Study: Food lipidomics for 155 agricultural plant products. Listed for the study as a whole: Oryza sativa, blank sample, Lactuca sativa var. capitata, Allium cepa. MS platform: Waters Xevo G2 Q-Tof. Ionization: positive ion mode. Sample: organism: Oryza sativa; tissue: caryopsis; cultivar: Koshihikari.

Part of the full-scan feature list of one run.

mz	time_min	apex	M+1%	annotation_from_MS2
279.1614	0.17	1.9e3	-
301.1404	0.24	3.1e3	-
267.1224	0.24	2.0e3	-
253.1413	0.25	1.9e3	-
118.0867	0.26	3.1e4	6
279.1593	0.26	3.6e3	24
129.0529	0.26	3.0e3	-
173.0794	0.26	3.0e3	-
140.0701	0.26	2.3e3	-
225.1116	0.26	2.3e3	-
134.1171	0.26	2.1e3	-
255.1578	0.26	1.9e3	-
151.0976	0.27	7.1e3	6
157.0840	0.27	6.3e3	-
130.1598	0.27	2.2e3	-
195.1231	0.27	2.0e3	-
365.1054	0.28	7.8e3	16
151.0961	0.28	5.8e3	8
135.1019	0.30	2.1e3	-
268.1054	0.32	3.5e3	-
170.1290	0.32	2.7e3	-
163.1329	0.35	2.1e3	-
211.1357	0.35	2.0e3	-
171.1495	0.36	4.2e3	-
183.1025	0.38	2.1e3	-
205.1432	0.44	2.0e3	-
228.1965	0.45	2.9e3	22
149.0242	0.46	1.9e3	-
255.1591	0.50	2.3e3	-
144.9831	0.52	4.3e3	-
146.9812	0.53	2.3e3	-
279.1588	0.60	2.3e3	-
147.9327	0.65	2.0e3	-
279.1595	0.72	2.3e3	-
315.1954	0.77	4.0e3	24
211.1338	0.82	2.3e3	-
228.1925	0.92	2.1e3	-
183.1022	0.95	2.5e3	-
211.1321	0.98	1.9e3	-
147.9357	0.98	1.9e3	-
211.1337	1.05	2.6e3	-
170.1291	1.07	2.1e3	-
147.9321	1.13	2.0e3	-
279.1594	1.15	3.8e3	-
279.2331	1.23	2.6e3	-
316.2837	1.23	6.8e3	26
144.9810	1.25	2.7e3	-
280.2634	1.28	2.5e3	18
298.2740	1.28	1.1e4	-
267.1715	1.29	3.1e3	-
279.1593	1.31	1.0e4	18
149.0244	1.31	6.9e3	9
299.2759	1.31	2.2e3	-
205.0873	1.34	3.3e3	17
468.3072	1.37	7.7e4	25	LPC 14:0, C22H46NO7P [M+H]+
518.3238	1.39	7.7e3	37
426.2608	1.41	2.3e3	-
269.2473	1.41	2.1e3	27
279.2311	1.50	2.6e4	20
318.2997	1.50	1.7e4	23
319.2247	1.50	6.1e3	16
277.2171	1.50	3.6e3	27
319.2993	1.52	4.3e3	-
317.2080	1.52	2.0e3	-
295.2259	1.53	9.8e3	16
205.0857	1.53	2.5e3	13
281.2478	1.59	3.9e3	-
299.2588	1.59	2.3e3	-
701.3695	1.66	5.1e3	32
696.4145	1.67	3.9e3	26
520.3389	1.69	4.1e5	28	LPC 18:2, C26H50NO7P [M+H]+
558.2942	1.69	3.3e3	24
542.3218	1.70	1.1e4	26
302.3027	1.72	2.0e3	-
478.2911	1.75	1.9e4	23	LPE 18:2, C23H44NO7P [M+H]+
500.2773	1.75	1.9e3	-
279.2312	1.79	1.0e4	21
297.2424	1.81	1.3e4	13
319.2236	1.83	2.4e3	-
504.3226	1.85	1.4e4	29
505.3227	1.85	4.9e3	20
487.2973	1.85	2.0e3	-
518.3216	1.89	1.5e4	29	C24H50NNaO7P+
496.3386	1.90	5.7e5	27	LPC 16:0, C24H50NO7P [M+H]+
991.6692	1.90	9.7e3	-
534.2955	1.90	3.8e3	-
534.3627	1.93	6.8e3	-
539.3200	1.93	5.6e3	-
555.2929	1.93	2.5e3	-
311.2950	1.95	2.3e3	-
454.2928	1.97	1.7e4	-	LPE 16:0, C21H44NO7P [M+H]+
522.3545	2.02	1.9e5	30	LPC 18:1, C26H52NO7P [M+H]+
544.3374	2.02	6.0e3	-
560.3103	2.03	2.2e3	-
515.3192	2.09	9.9e3	-
480.3094	2.09	5.4e3	24
281.2476	2.09	3.7e3	-
531.2921	2.09	3.6e3	-
299.2571	2.09	2.4e3	-
510.3634	2.10	1.5e4	29
324.2906	2.13	1.5e4	24
336.3254	2.13	3.2e3	-
566.3805	2.18	4.9e5	32
588.3617	2.18	1.1e4	28
567.2843	2.18	2.0e3	-
604.3370	2.19	3.2e3	-
352.3202	2.21	2.4e3	-
524.3602	2.31	2.3e3	-
377.2654	2.33	2.4e4	22
372.3092	2.33	2.2e4	23
355.2830	2.33	1.8e4	23
263.2370	2.33	7.5e3	19
337.2758	2.33	3.4e3	-
356.2840	2.35	4.7e3	-
337.2704	2.35	4.6e3	-
393.2392	2.35	4.4e3	20
279.1573	2.38	2.4e3	-
524.3715	2.41	2.0e4	28	LPC 18:0, C26H54NO7P [M+H]+
256.2631	2.43	8.6e3	20
149.9318	2.46	2.0e3	-
279.1590	2.47	2.9e3	-
169.0865	2.47	2.6e3	-
326.3043	2.48	4.7e3	-
354.3389	2.50	1.9e3	-
279.1627	2.54	3.0e3	-
282.2786	2.56	2.3e4	21
353.2661	2.56	1.3e4	20
331.2849	2.56	7.6e3	18
348.3106	2.56	2.0e3	-
313.2756	2.57	2.0e3	-
369.2375	2.57	1.9e3	-
313.2723	2.58	2.0e3	-
227.1282	2.65	3.4e3	-
379.2806	2.67	1.4e4	21
357.2989	2.67	1.2e4	23
374.3269	2.69	6.7e3	25
395.2539	2.69	2.7e3	21
309.2768	2.73	2.2e3	-
298.2739	2.75	6.4e3	-
147.9321	2.75	2.7e3	-
190.9584	2.76	2.0e3	-
149.9316	2.76	2.9e3	-
188.9586	2.77	2.0e3	-
444.3776	2.77	3.0e3	-
228.1962	2.78	1.1e4	-
183.1022	2.78	2.1e3	-
384.3446	2.84	2.1e3	-
211.1330	2.85	2.2e3	-
384.3474	2.87	2.0e3	-
244.1920	2.92	2.3e3	-
228.1965	2.92	6.7e3	18
284.2946	2.94	1.9e4	21
439.3190	3.01	2.6e3	-
391.2801	3.02	4.6e3	-
310.3114	3.02	3.4e3	-
381.2971	3.06	2.1e3	-
147.9326	3.08	1.9e3	-
169.0867	3.10	3.1e3	-
425.3099	3.11	2.1e3	-
422.3273	3.20	2.3e3	-
261.1486	3.20	2.3e3	-
413.2656	3.21	9.3e3	25
279.1595	3.21	8.7e3	14
423.3251	3.21	5.2e3	44
415.3577	3.21	2.8e3	-
441.3360	3.21	2.8e3	-
391.2833	3.22	1.3e5	26
149.0245	3.22	1.0e4	11
167.0349	3.22	3.7e3	-
799.5833	3.22	2.9e3	37
449.3344	3.22	2.9e3	48
803.5387	3.22	2.8e3	40
436.3450	3.22	2.5e3	-
429.2398	3.23	3.4e3	-
371.3148	3.26	9.8e3	-
597.4067	3.27	2.0e3	-
407.3654	3.29	6.8e3	-
601.4235	3.30	5.4e3	55
423.3313	3.32	2.1e3	-
396.3021	3.34	2.3e3	-
429.3714	3.35	8.4e3	-
396.3062	3.35	2.2e3	-
580.4530	3.36	7.6e3	30
585.4106	3.37	5.2e3	41
383.3677	3.37	2.8e3	-
800.5764	3.39	2.2e3	-
395.3674	3.40	2.2e3	31
592.4566	3.40	6.1e3	-
597.4121	3.40	5.6e3	48
338.3411	3.44	1.0e5	24
675.6735	3.44	1.1e4	-
170.1293	3.46	2.6e3	-
594.4726	3.51	3.2e4	40
397.3807	3.51	1.2e4	-
600.4318	3.51	4.6e3	-
407.3671	3.51	2.9e3	-
419.3146	3.56	3.6e4	33
410.3162	3.56	3.0e4	29
517.2226	3.56	6.9e3	-
409.3092	3.58	8.0e3	-
